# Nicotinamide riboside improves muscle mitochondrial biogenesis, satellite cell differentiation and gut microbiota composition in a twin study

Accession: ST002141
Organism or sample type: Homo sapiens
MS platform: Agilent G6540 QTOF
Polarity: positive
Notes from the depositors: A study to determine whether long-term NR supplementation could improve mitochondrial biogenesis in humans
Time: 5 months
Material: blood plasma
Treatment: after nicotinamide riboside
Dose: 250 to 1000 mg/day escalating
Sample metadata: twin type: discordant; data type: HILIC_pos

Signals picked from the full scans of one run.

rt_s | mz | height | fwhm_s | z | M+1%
25 | 604.385 | 8.3e4 | 2 | 1 | 35
25 | 1194.818 | 6.2e3 | 2 | 1 | 79
26 | 515.414 | 1.1e6 | 2 | 1 | 33
26 | 532.441 | 1.0e6 | 2 | 1 | 32
26 | 663.456 | 7.0e5 | 2 | 1 | 45
26 | 537.395 | 5.0e4 | 2 | 1 | 32
26 | 604.461 | 3.8e4 | 2 | 1 | 38
26 | 553.369 | 2.7e4 | 2 | 1 | 31
26 | 621.311 | 2.6e4 | 2 | - | -
26 | 329.215 | 2.0e4 | 2 | 1 | 16
26 | 647.459 | 1.7e4 | 3 | 1 | 49
26 | 707.492 | 1.1e4 | 2 | 1 | 72
26 | 750.407 | 9.1e3 | 2 | - | -
26 | 499.437 | 8.9e3 | 2 | - | -
26 | 607.390 | 8.2e3 | 2 | - | -
26 | 546.454 | 6.3e3 | 4 | - | -
26 | 801.554 | 4.0e3 | 2 | - | -
26 | 665.349 | 2.3e3 | 3 | - | -
26 | 501.396 | 2.1e3 | 4 | - | -
26 | 431.179 | 3.3e4 | 2 | 1 | 30
26 | 637.306 | 2.6e4 | 2 | - | -
26 | 654.333 | 2.4e4 | 2 | 1 | 37
26 | 429.373 | 2.2e4 | 2 | - | -
26 | 369.352 | 1.7e4 | 2 | - | -
26 | 566.410 | 1.4e4 | 2 | 1 | 59
26 | 531.408 | 1.3e4 | 3 | - | -
26 | 565.404 | 1.2e4 | 2 | - | -
26 | 583.415 | 8.4e3 | 2 | - | -
26 | 550.415 | 6.8e3 | 2 | - | -
26 | 549.409 | 6.5e3 | 2 | - | -
26 | 445.368 | 5.8e3 | 2 | - | -
26 | 530.311 | 5.0e3 | 2 | - | -
26 | 572.453 | 3.8e3 | 2 | - | -
26 | 279.160 | 3.6e3 | 4 | - | -
26 | 587.437 | 3.2e3 | 4 | 1 | 60
27 | 338.343 | 2.7e5 | 2 | 1 | 21
27 | 226.181 | 1.1e5 | 4 | - | -
27 | 228.196 | 1.0e5 | 3 | 1 | 13
27 | 622.309 | 4.9e4 | 3 | 1 | 33
27 | 244.191 | 4.1e4 | 2 | 1 | 17
